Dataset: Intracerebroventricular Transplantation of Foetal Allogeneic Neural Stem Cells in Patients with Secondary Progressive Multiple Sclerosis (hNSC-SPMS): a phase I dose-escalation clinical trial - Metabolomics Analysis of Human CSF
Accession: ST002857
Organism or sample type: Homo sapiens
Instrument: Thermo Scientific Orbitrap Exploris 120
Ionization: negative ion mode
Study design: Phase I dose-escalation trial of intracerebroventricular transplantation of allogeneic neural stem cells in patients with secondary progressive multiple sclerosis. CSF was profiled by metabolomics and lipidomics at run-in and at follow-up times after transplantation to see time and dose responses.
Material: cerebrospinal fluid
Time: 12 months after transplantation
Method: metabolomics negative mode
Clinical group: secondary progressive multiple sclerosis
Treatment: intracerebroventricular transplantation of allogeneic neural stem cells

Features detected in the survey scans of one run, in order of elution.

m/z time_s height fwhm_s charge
351.2028 152 5.6e5 6 1
417.3406 152 5.5e5 6 1
248.0800 152 4.2e5 7 2
221.1214 152 4.1e5 6 -
669.1206 152 3.6e5 3 1
573.0910 152 3.1e5 2 1
512.3619 152 2.1e5 4 -
705.0970 152 2.0e5 3 1
275.0364 152 1.7e5 5 -
329.2883 152 1.5e5 5 -
411.1695 152 1.3e5 5 -
535.4027 152 1.3e5 6 -
593.1224 152 1.2e5 6 -
157.1234 152 1.1e5 5 -
403.3248 152 1.0e5 5 -
485.2710 152 9.9e4 5 -
407.1569 152 7.6e4 1 -
160.9375 152 1.2e5 3 -
732.1155 152 1.0e5 3 -
677.5495 152 9.5e4 5 -
809.0435 152 9.1e4 2 -
378.2938 152 6.2e4 3 -
965.1943 152 6.2e4 2 -
224.8035 152 8.8e4 6 -
168.9893 152 7.7e4 4 -
442.2665 152 6.1e4 3 -
347.2438 152 1.3e6 1 1
659.0813 152 6.6e5 1 1
662.0561 152 5.5e5 1 1
392.3094 152 3.3e5 5 -
645.0656 152 2.7e5 1 -
595.1018 152 2.5e5 2 1
326.1878 152 2.1e5 7 -
805.1044 152 1.9e5 7 -
509.0101 152 1.7e5 1 -
256.2364 152 1.3e5 5 -
227.2017 152 1.1e5 2 -
393.2960 152 9.2e4 4 -
902.5219 152 8.1e4 4 -
405.2860 152 6.9e4 5 -
586.5317 152 6.7e4 5 -
539.3263 152 6.2e4 3 -
575.0702 153 1.3e6 1 1
567.0884 153 9.6e5 1 1
557.0595 153 8.9e5 1 1
602.0891 153 6.0e5 1 1
136.8632 153 4.8e5 6 -
716.9962 153 3.5e5 1 1
377.2903 153 1.9e5 5 -
446.2420 153 1.5e5 6 -
129.0557 153 1.4e5 6 -
614.3582 153 7.1e4 5 -
213.1860 153 1.0e6 1 1
543.4816 153 3.0e5 1 1
575.1746 153 2.8e5 1 1
687.5783 153 8.2e4 2 -
285.0832 153 8.1e4 4 -
255.0878 153 7.0e4 2 -
198.9316 153 6.4e4 4 -
117.0556 153 6.3e4 2 -
309.1742 153 8.7e4 5 -
510.0596 154 7.2e5 1 1
487.0341 154 4.8e5 1 -
650.0892 154 3.7e5 1 -
226.0073 154 3.7e5 1 -
659.0271 154 3.6e5 2 1
652.0863 154 2.4e5 1 1
451.0572 154 2.1e5 2 -
787.0519 154 1.9e5 1 -
676.1078 154 1.9e5 1 -
788.0509 154 1.6e5 1 -
785.0535 154 2.9e5 1 -
227.0045 154 2.5e5 2 -
553.1091 154 1.2e6 1 -
671.0450 154 1.1e6 1 -
339.1998 154 7.2e5 8 -
673.0434 154 4.4e5 2 -
725.0867 154 9.1e5 1 1
300.0259 154 5.1e5 2 -
301.0233 154 4.3e5 2 -
377.0035 154 3.7e5 1 -
551.1478 154 1.9e5 2 -
227.0218 155 1.0e6 1 -
150.0092 155 9.4e5 2 -
285.0652 155 9.2e5 2 -
226.0615 155 8.4e5 2 -
91.0211 155 7.8e5 2 -
211.0465 155 7.4e5 1 -
134.8661 155 6.9e5 4 -
74.9900 155 6.8e5 1 -
321.0629 155 6.7e5 1 -
359.0474 155 5.0e5 2 -
74.9908 155 4.7e5 2 -
242.0383 155 4.3e5 2 -
128.0354 155 1.8e5 2 -
931.1309 155 4.8e5 6 -
99.9258 155 4.3e5 2 -
375.0422 155 3.9e5 2 -
103.0037 155 3.7e5 2 -
87.0088 155 2.8e5 8 -
433.0123 155 2.5e5 2 -
180.0336 155 2.1e5 4 -
953.1224 155 2.0e5 3 -
613.5595 155 2.0e5 2 -
534.3550 155 2.0e5 2 -
611.3833 155 3.7e5 2 -
369.1409 155 2.2e5 2 -
585.5287 155 2.1e5 3 -
869.1659 155 1.2e6 2 1
213.1861 155 1.2e6 1 -
676.1079 155 9.2e5 1 -
895.1545 155 8.8e5 6 1
543.4815 155 8.4e5 1 -
595.1018 155 8.3e5 1 -
587.3392 155 4.6e5 2 -
896.1845 155 4.5e5 2 1
297.2436 155 4.3e5 2 -
275.0542 155 3.2e5 2 -
367.2618 156 1.1e6 10 -
894.1565 156 9.2e5 6 -
536.3808 156 3.3e5 1 -
945.1828 156 2.3e5 2 -
443.2597 156 2.0e5 1 -
933.1299 156 1.9e5 2 1
125.9001 156 1.7e5 8 -
227.2018 156 1.7e5 1 -
329.2883 156 1.5e5 2 -
944.1850 156 1.5e5 2 -
956.1509 156 2.4e5 2 -
470.2610 156 2.3e5 2 -
947.1805 156 1.2e5 1 -
929.1327 156 5.5e5 6 1
519.1036 156 4.1e5 3 -
351.2029 156 2.5e5 2 -
645.1301 156 2.4e5 2 -
425.0709 156 2.3e5 5 -
374.0446 156 2.2e5 2 -
256.2363 156 1.3e5 4 -
609.1534 156 1.1e5 2 -
307.1944 156 1.0e5 2 -
505.0516 156 9.4e4 5 -
194.9059 156 7.9e4 3 -
513.0875 157 8.1e5 1 1
784.1105 157 7.9e5 5 -
248.0800 157 5.3e5 9 -
803.1064 157 4.5e5 10 -
477.1109 157 3.4e5 1 -
387.0608 157 3.0e5 1 -
932.1312 157 2.8e5 6 -
368.2654 157 2.4e5 10 -
709.0559 157 1.8e5 1 1
720.1497 157 1.6e5 4 -
160.9374 157 1.3e5 4 -
846.6197 157 9.5e4 7 -
750.1319 157 8.8e4 4 -
526.2030 157 7.8e4 1 -
445.0848 157 1.3e6 1 1
537.1320 157 6.2e5 1 1
655.4214 157 3.0e5 1 1
785.0536 157 2.1e5 2 1
729.1777 157 8.8e4 3 -
953.1764 157 8.5e4 1 -
391.2890 157 7.6e4 4 -
253.2172 157 6.5e4 3 -
573.0909 157 1.3e6 2 -
647.1098 157 1.1e6 1 1
600.1097 157 3.0e5 2 1
93.0206 157 1.2e5 3 -
372.0648 157 1.0e6 1 -
373.0627 157 7.5e5 1 -
389.0765 157 6.8e5 1 1
575.0876 157 6.6e5 2 1
616.1046 157 6.5e5 2 1
357.0137 157 6.3e5 2 -
862.0752 157 4.7e5 5 -
167.0202 157 2.7e5 1 -
277.2173 157 1.5e5 1 -
349.0551 157 1.3e5 6 -
786.1096 157 1.3e5 4 -
377.2991 157 1.3e5 2 -
723.1070 157 1.1e5 1 -
582.1044 157 6.1e4 2 -
804.1065 158 3.4e5 10 1
553.1092 158 2.8e5 2 -
807.1581 158 2.0e5 5 -
671.0450 158 1.9e5 2 1
424.0739 158 1.2e5 9 -
318.9799 158 8.7e4 1 -
327.2330 158 5.0e5 1 1
449.0436 158 4.8e5 2 1
391.0194 158 3.8e5 2 1
676.1079 158 3.5e5 2 1
752.1058 158 1.8e5 1 -
467.1233 158 1.6e5 2 -
732.0480 158 1.4e5 1 -
377.0037 158 1.2e5 2 -
66.0098 158 9.0e4 5 -
509.0643 158 8.7e4 1 -
92.9280 158 7.0e4 4 -
725.0870 158 1.2e6 1 1
